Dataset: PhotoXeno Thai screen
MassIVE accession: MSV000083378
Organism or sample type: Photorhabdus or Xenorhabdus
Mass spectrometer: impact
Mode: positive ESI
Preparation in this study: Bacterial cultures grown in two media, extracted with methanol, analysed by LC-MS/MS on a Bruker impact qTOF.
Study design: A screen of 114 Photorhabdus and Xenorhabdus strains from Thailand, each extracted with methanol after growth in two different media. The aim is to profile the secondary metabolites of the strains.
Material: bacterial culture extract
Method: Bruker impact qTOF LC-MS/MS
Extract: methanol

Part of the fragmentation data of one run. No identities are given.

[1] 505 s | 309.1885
MAJOR (15-100%)	136.974, 134.955, 129.102, 152.945, 147.113, 175.007, 123.003
MINOR (0-15%)	154.982, 181.096, 143.045, 275.206, 103.051, 132.973, 115.054, 124.080, 154.939, 103.004, 117.926, 137.007, 175.084, 206.150, 148.934, 102.091, 132.961, 137.025, 140.994, 174.055, 178.979

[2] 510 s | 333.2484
MAJOR (15-100%)	326.244, 220.168, 276.709, 150.129, 114.090, 213.160, 142.085, 196.134, 277.210, 185.165, 327.246, 317.075
MINOR (0-15%)	214.162, 129.101, 197.136, 164.128, 116.967, 171.148, 206.168, 275.205, 154.086, 284.200, 100.074, 255.170, 317.213, 95.085, 131.016, 186.169

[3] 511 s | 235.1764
MAJOR (15-100%)	130.086, 147.112, 202.080, 203.083, 105.069, 192.093, 139.086, 129.100, 153.958
MINOR (0-15%)	113.096, 160.080, 220.089, 97.064, 189.165, 145.061, 120.941, 131.037, 114.088, 158.155, 191.083, 185.063, 154.007, 179.879, 106.996, 153.137, 193.103, 100.937, 112.074

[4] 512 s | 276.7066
MAJOR (15-100%)	220.088, 192.093, 191.086, 203.085, 205.101, 202.077
MINOR (0-15%)	204.094, 190.076, 142.042, 219.082, 189.069, 129.101, 165.071, 235.112, 115.053, 114.092, 105.070, 95.084, 107.009, 105.032, 127.053, 231.081, 179.042, 221.094, 166.998, 196.131, 114.046, 155.060

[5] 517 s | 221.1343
MAJOR (15-100%)	191.086, 149.023, 192.093, 121.028, 134.956, 115.054
MINOR (0-15%)	122.027, 105.073, 112.001, 165.070, 152.962, 97.997, 101.923, 165.006, 102.912, 102.933, 96.078, 139.029, 189.068, 130.999, 95.083, 191.116, 116.929, 190.080, 190.210, 100.914, 105.044, 119.001

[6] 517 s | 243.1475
MAJOR (15-100%)	120.081, 98.058, 154.074, 130.064, 166.991, 163.037, 153.066, 192.092, 189.066, 138.999, 131.045, 111.038, 197.077, 174.035
MINOR (0-15%)	130.102, 155.060, 174.069, 123.005, 170.960, 130.933, 139.103, 160.019, 162.118, 179.912, 186.094, 103.051, 141.024, 153.891

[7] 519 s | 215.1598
MAJOR (15-100%)	191.086, 98.062, 118.062, 192.095, 211.140, 114.089, 143.084, 108.018, 112.990, 115.053, 165.072, 190.078, 137.967, 145.078, 95.057, 105.067, 174.092, 111.111, 199.036, 170.039, 177.109, 183.007, 189.070, 110.060
MINOR (0-15%)	159.033, 161.155, 202.080, 203.124

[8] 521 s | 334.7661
MAJOR (15-100%)	129.102, 275.208, 130.086, 147.112, 95.085
MINOR (0-15%)	109.100, 101.106, 258.183, 130.104, 97.099, 223.142, 257.195, 115.054, 105.069, 179.153, 121.097, 133.101, 195.146, 276.209, 112.074, 259.185, 225.162

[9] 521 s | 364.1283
MAJOR (15-100%)	130.064, 131.067
MINOR (0-15%)	97.099, 195.065, 314.081, 364.133, 289.088, 219.080, 340.101, 152.002, 225.036, 281.097, 222.161, 163.147, 239.042, 131.098, 154.071, 222.071, 129.104, 155.071, 257.197, 97.020, 212.127, 290.182, 135.065, 206.104, 220.101, 165.100

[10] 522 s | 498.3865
MAJOR (15-100%)	147.112, 498.390, 130.085, 364.131, 130.064, 133.085, 324.290, 136.042, 129.102, 102.066
MINOR (0-15%)	124.080, 365.133, 344.225, 373.134, 260.197, 177.112, 134.026, 352.282, 362.234, 325.294, 166.090, 95.083, 306.277, 146.091, 155.099, 131.091, 366.127, 131.067

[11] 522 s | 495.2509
MAJOR (15-100%)	147.113, 364.130, 130.086, 130.064, 133.085, 324.289, 136.042, 124.080, 102.067, 129.102, 362.237, 373.137, 134.026, 344.225, 146.093
MINOR (0-15%)	177.111, 148.116, 118.033, 117.090, 324.316, 97.068, 168.107, 155.098, 131.066, 260.196, 144.076, 352.285, 95.047

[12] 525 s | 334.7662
MAJOR (15-100%)	129.102, 275.206, 147.112, 105.070, 171.149, 109.101, 130.104, 130.083, 263.162, 333.161, 171.074, 272.187, 325.762, 224.047, 101.106, 260.196, 95.082, 326.268
MINOR (0-15%)	326.241, 258.182, 102.090, 220.165, 225.077, 253.021, 288.741, 254.162, 299.214, 257.202

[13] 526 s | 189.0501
MAJOR (15-100%)	163.086, 115.053, 164.104, 143.073, 106.064, 118.065, 151.121, 131.085, 122.059, 118.942, 141.999, 127.052, 119.004, 120.079, 119.975, 121.008, 185.067, 116.909, 117.072, 95.013, 122.937, 128.976
MINOR (0-15%)	135.093, 160.015, 110.094, 127.990, 165.069, 175.096

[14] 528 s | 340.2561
MAJOR (15-100%)	100.111, 263.162, 220.086, 129.101, 147.112, 130.063, 130.085, 265.085, 134.955, 95.083, 102.090, 203.082, 220.166, 316.224, 125.027, 257.197, 130.096, 115.055, 188.074, 205.100, 178.092, 283.718, 240.230, 163.109, 185.062, 186.004, 254.157, 327.165

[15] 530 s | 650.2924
MAJOR (15-100%)	133.085, 102.066, 124.080, 177.112, 146.093, 144.076, 166.090, 117.090
MINOR (0-15%)	168.106, 155.099, 188.103, 99.079, 159.093, 210.116, 131.069, 134.089, 115.074, 221.139, 321.160, 349.154, 190.119, 232.128, 120.080, 157.122, 116.071, 285.123, 113.059, 254.142

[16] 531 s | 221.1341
MAJOR (15-100%)	191.087, 149.022, 134.954, 192.095, 190.076, 107.049, 165.069
MINOR (0-15%)	109.099, 135.091, 115.051, 119.045, 189.075, 140.009, 131.001, 178.993, 118.924, 150.949, 136.953, 123.066, 204.094, 113.962, 121.036, 127.041, 96.080, 202.086, 207.974, 185.032, 127.974

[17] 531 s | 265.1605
MAJOR (15-100%)	115.054, 178.078, 191.084, 105.069, 193.101, 95.083, 192.094, 202.976
MINOR (0-15%)	158.059, 143.048, 116.058, 250.253, 152.065, 220.087, 140.999, 150.951, 219.075, 203.084, 106.072, 165.072, 179.080, 97.967, 101.950, 120.982, 124.121, 189.071, 204.037, 202.078

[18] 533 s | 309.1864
MAJOR (15-100%)	136.973, 152.944, 167.059, 129.102, 102.929, 156.890, 185.069, 150.950, 192.092, 216.094, 134.955, 187.063, 131.002, 131.047, 218.126, 105.071, 140.048, 118.925, 137.922
MINOR (0-15%)	171.021, 210.021, 134.918, 136.066, 130.094, 133.950, 101.922, 141.064, 154.986

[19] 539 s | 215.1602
MAJOR (15-100%)	191.086, 192.093, 98.059, 190.080, 134.956, 115.053, 114.088, 131.049, 204.095, 189.070, 155.889
MINOR (0-15%)	143.084, 103.052, 116.057, 127.052, 142.040, 165.069, 120.987, 128.060, 176.060, 132.062, 111.043, 187.032, 95.045, 103.011, 151.003, 191.120, 100.994

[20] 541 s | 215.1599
MAJOR (15-100%)	191.086, 128.061, 115.052, 192.091, 190.081, 189.069, 98.062, 134.955, 105.035, 212.109, 156.978, 114.046, 146.061, 110.064, 203.084
MINOR (0-15%)	165.069, 166.087, 127.954, 142.041, 154.069, 154.092, 162.942, 203.136, 129.069, 122.059, 144.051, 157.045, 109.029

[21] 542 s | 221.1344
MAJOR (15-100%)	105.033, 191.084, 192.092
MINOR (0-15%)	149.020, 121.027, 170.007, 202.076, 116.968, 105.069, 133.066, 155.063, 115.053, 141.068, 189.069, 204.140, 120.051, 131.030, 137.096, 134.954, 170.034, 133.051, 150.036, 100.940, 130.024, 107.083, 114.070, 121.099, 146.093

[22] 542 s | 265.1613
MAJOR (15-100%)	107.085, 119.084, 191.086, 192.093, 97.968, 135.081, 110.974, 220.085, 116.983, 140.984, 167.002, 202.077, 154.051, 129.101, 172.002, 124.989, 127.009, 140.107, 97.098, 188.003, 154.083, 179.010, 207.989, 258.996, 153.036, 171.022, 189.069, 205.974

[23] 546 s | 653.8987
MAJOR (15-100%)	133.085, 102.066, 124.080, 177.112, 146.093, 356.218, 221.138, 155.098, 117.090, 166.090, 168.107
MINOR (0-15%)	455.288, 188.103, 328.222, 265.165, 144.076, 199.125, 243.149, 190.120, 232.128, 244.263, 129.101, 210.116, 200.128, 239.140, 115.074, 99.079, 131.070

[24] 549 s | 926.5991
MAJOR (15-100%)	512.405, 621.365, 621.866, 624.372, 147.112, 513.409, 629.351, 622.368
MINOR (0-15%)	625.375, 630.350, 629.853, 338.305, 630.851, 130.087, 622.869, 614.370, 129.102, 133.085, 614.870, 631.355, 623.360, 514.410, 390.240, 626.373, 366.297, 628.852, 136.075, 339.306

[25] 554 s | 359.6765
MAJOR (15-100%)	220.088, 235.110, 221.092, 203.086, 107.048, 115.054, 218.073, 97.099, 222.164, 258.148, 129.104, 298.856, 144.089, 210.097
MINOR (0-15%)	121.064, 321.075, 180.089, 131.088, 148.018, 214.993, 207.149, 255.132, 195.155, 203.115, 231.077, 156.104, 174.151, 194.172

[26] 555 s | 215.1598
MAJOR (15-100%)	191.084, 192.091, 115.054, 203.085, 103.053, 189.071, 213.063, 141.070, 140.133, 133.026, 134.033, 130.007, 136.074, 154.075, 99.058, 110.953, 125.042, 130.063, 162.980, 211.143, 127.049, 188.041, 112.993, 155.057, 155.080
MINOR (0-15%)	121.946, 164.064, 112.019

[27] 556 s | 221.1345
MAJOR (15-100%)	191.084, 192.092, 105.033, 149.024, 189.069, 178.078, 190.072, 147.041
MINOR (0-15%)	165.070, 117.936, 218.100, 179.080, 115.051, 146.060, 132.990, 95.048, 176.144, 142.945, 102.043, 102.912, 176.998, 204.090, 217.124, 132.976, 202.077, 104.056, 164.985, 179.036

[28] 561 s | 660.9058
MAJOR (15-100%)	133.085, 102.066, 177.112, 124.080, 146.093, 117.090, 168.107, 155.098, 144.077, 221.138, 166.090
MINOR (0-15%)	210.117, 188.103, 199.125, 265.165, 356.219, 131.069, 243.151, 232.130, 134.089, 469.302, 190.119, 254.141, 239.139, 212.132, 115.075, 175.131, 175.096

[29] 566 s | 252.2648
MAJOR (15-100%)	203.085, 202.077, 115.053, 231.080, 191.083, 171.037, 252.268, 232.083, 125.032, 205.102, 192.092, 204.093, 95.083, 189.070
MINOR (0-15%)	148.037, 193.097, 154.167, 178.077, 221.098, 220.091, 135.042, 143.047, 105.034, 134.036, 153.026, 120.022, 103.050, 134.977

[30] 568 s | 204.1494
MAJOR (15-100%)	202.078, 190.076
MINOR (0-15%)	201.070, 155.060, 128.062, 189.070, 127.054, 178.077, 165.069, 176.061, 126.047, 95.047, 128.076, 179.085, 194.073, 142.064, 201.090, 178.096

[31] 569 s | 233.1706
MAJOR (15-100%)	202.078, 203.084, 231.081, 191.084
MINOR (0-15%)	115.053, 205.099, 204.091, 220.086, 134.037, 165.069, 190.077, 116.058, 192.092, 125.032, 219.080, 122.027, 178.077, 143.042, 201.071, 148.037, 155.059, 218.071, 215.084, 189.068

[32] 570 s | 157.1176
MAJOR (15-100%)	115.053, 155.059, 127.051, 116.062, 144.056, 128.065, 126.045, 101.036
MINOR (0-15%)	110.069, 153.097, 118.062, 115.076, 153.082, 96.939, 102.047, 125.938, 143.049, 115.964, 103.052, 118.870, 100.943, 105.069, 105.043, 143.070, 122.035

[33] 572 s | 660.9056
MAJOR (15-100%)	133.085, 370.234, 253.154, 102.066, 469.302, 124.080, 177.112, 271.165, 356.218, 146.093, 117.090, 155.099, 342.238, 221.138, 561.351
MINOR (0-15%)	329.182, 182.117, 99.080, 200.128, 470.304, 328.223, 168.107, 143.117, 157.122, 561.852, 199.125, 144.076, 371.235

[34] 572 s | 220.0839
MAJOR (15-100%)	191.085, 192.092
MINOR (0-15%)	189.070, 190.077, 165.070, 193.096, 115.053, 220.088

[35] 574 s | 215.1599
MAJOR (15-100%)	191.085, 192.093
MINOR (0-15%)	189.070, 190.078, 165.070

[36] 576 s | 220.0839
MAJOR (15-100%)	191.085, 192.092
MINOR (0-15%)	189.070, 190.077, 165.070, 193.096, 115.053, 220.087

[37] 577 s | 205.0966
MAJOR (15-100%)	203.085, 202.077, 205.100, 190.077, 155.060, 189.070, 127.054, 178.077, 128.061
MINOR (0-15%)	165.070, 191.081, 145.064, 115.053, 142.041, 156.063, 126.046, 179.083, 129.067, 177.070, 201.068, 114.045, 200.062, 176.061, 129.043, 105.043, 152.062, 103.053, 105.068

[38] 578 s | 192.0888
MAJOR (15-100%)	189.070, 192.092, 190.077, 165.070
MINOR (0-15%)	166.073, 164.108, 115.055, 163.086, 152.060, 135.046, 150.092, 136.046, 154.074, 151.121, 100.074, 98.059, 121.077, 178.077, 107.046, 116.056, 139.031

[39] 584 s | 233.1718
MAJOR (15-100%)	202.076, 220.089, 192.093, 203.085, 191.085, 115.053, 219.081, 126.968, 113.963, 114.045, 115.965, 128.961, 116.974, 204.094, 118.040, 161.059, 189.055, 190.076
MINOR (0-15%)	139.988, 98.960, 129.071, 170.058, 191.109, 189.070, 118.967, 205.064, 141.981, 143.044

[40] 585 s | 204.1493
MAJOR (15-100%)	202.077, 127.053, 155.059, 189.068, 145.063, 191.085, 192.094, 190.077, 115.052, 128.063, 178.076, 165.070
MINOR (0-15%)	191.117, 107.048, 156.066, 166.063, 103.053, 137.013, 143.033, 173.108, 142.062, 144.078, 127.028, 132.077, 153.975, 130.025, 179.080, 149.065

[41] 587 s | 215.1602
MAJOR (15-100%)	191.086, 192.092
MINOR (0-15%)	190.077, 189.070, 165.069, 98.060, 115.055, 153.069, 97.967, 114.045, 125.070, 185.066, 154.074, 152.064, 114.019, 105.072, 170.099, 203.105, 141.010, 142.037, 128.060, 136.039, 99.070, 101.014, 142.990, 144.042, 148.037, 148.059

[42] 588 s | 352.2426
MAJOR (15-100%)	352.245, 150.058, 220.090, 95.084, 310.256, 224.105, 205.104, 134.954, 136.973, 239.161, 105.032, 148.954, 133.030, 197.149, 131.052, 192.095, 221.097, 127.969, 135.121, 227.003, 340.668, 191.083
MINOR (0-15%)	117.088, 140.963, 177.013, 203.083, 236.040, 338.305

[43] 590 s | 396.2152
MAJOR (15-100%)	396.217, 220.091, 172.041, 129.099, 265.179
MINOR (0-15%)	192.092, 321.243, 329.738, 128.077, 178.946, 150.029, 235.114, 241.053, 183.017, 206.007, 378.284, 124.038, 182.948, 108.080, 112.046, 126.035, 188.087, 205.033, 361.263, 114.090, 168.984, 206.132, 216.060

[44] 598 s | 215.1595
MAJOR (15-100%)	191.086, 192.093, 190.080
MINOR (0-15%)	189.070, 165.069, 134.956, 112.078, 176.062, 155.057, 114.052, 172.088, 143.049, 124.098, 205.098, 131.049, 148.020, 106.032, 144.980, 204.091, 142.067, 202.082, 146.096, 110.059, 140.144, 186.091, 135.936, 139.130, 115.053

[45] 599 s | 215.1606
MAJOR (15-100%)	191.085, 192.093
MINOR (0-15%)	146.059, 190.075, 98.060, 202.079, 116.970, 131.077, 115.963, 165.070, 146.099, 189.071, 115.055, 203.085, 134.959, 143.047, 154.071, 142.041, 137.029, 155.075, 166.086, 172.093, 174.090, 106.065, 112.075, 114.026, 135.966, 171.049

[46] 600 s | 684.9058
MAJOR (15-100%)	133.085, 177.112, 124.080, 102.066, 146.093, 117.090, 221.138, 370.233, 155.098, 166.090, 168.107, 144.076
MINOR (0-15%)	99.079, 253.155, 188.103, 199.125, 271.165, 115.074, 157.122, 483.318, 232.129, 265.164, 190.120, 131.069, 210.116, 342.237, 134.088, 243.151

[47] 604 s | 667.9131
MAJOR (15-100%)	370.234, 253.155, 133.085, 483.316, 271.165, 124.080, 102.066, 177.112, 342.239, 146.093, 371.236, 568.358, 155.099
MINOR (0-15%)	117.090, 200.128, 221.138, 254.158, 143.117, 484.318, 329.182, 166.090, 144.076, 568.859, 168.106, 182.118, 188.103, 199.124, 667.916

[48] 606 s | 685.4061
MAJOR (15-100%)	133.085, 102.066, 124.080, 177.112, 146.093, 117.090, 144.076, 155.099, 166.090
MINOR (0-15%)	253.154, 168.107, 221.138, 188.103, 115.074, 99.080, 338.244, 131.069, 210.116, 175.096, 199.127, 134.089, 182.117, 190.120, 175.132, 232.129, 113.059, 178.114, 370.232

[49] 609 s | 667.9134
MAJOR (15-100%)	133.085, 124.080, 102.066, 177.112, 146.093, 221.138, 168.106, 117.090, 155.098, 370.233, 144.076
MINOR (0-15%)	166.090, 253.154, 199.125, 188.103, 99.079, 271.165, 483.317, 190.120, 210.116, 115.075, 131.069, 243.151, 342.238, 265.163, 232.130, 175.133, 212.134

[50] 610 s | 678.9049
MAJOR (15-100%)	133.085, 124.080, 102.066, 177.112, 146.093, 155.099, 117.090, 221.138, 168.107, 199.125
MINOR (0-15%)	630.359, 166.090, 144.076, 188.102, 265.164, 243.151, 190.120, 131.069, 210.117, 115.075, 99.080, 631.362, 134.089, 232.130, 113.059, 608.378, 108.084, 175.097

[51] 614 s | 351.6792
MAJOR (15-100%)	132.101, 95.084, 109.100
MINOR (0-15%)	123.116, 119.084, 133.101, 165.164, 189.164, 107.085, 97.100, 130.086, 105.068, 292.263, 121.101, 338.267, 97.064, 207.174, 147.116
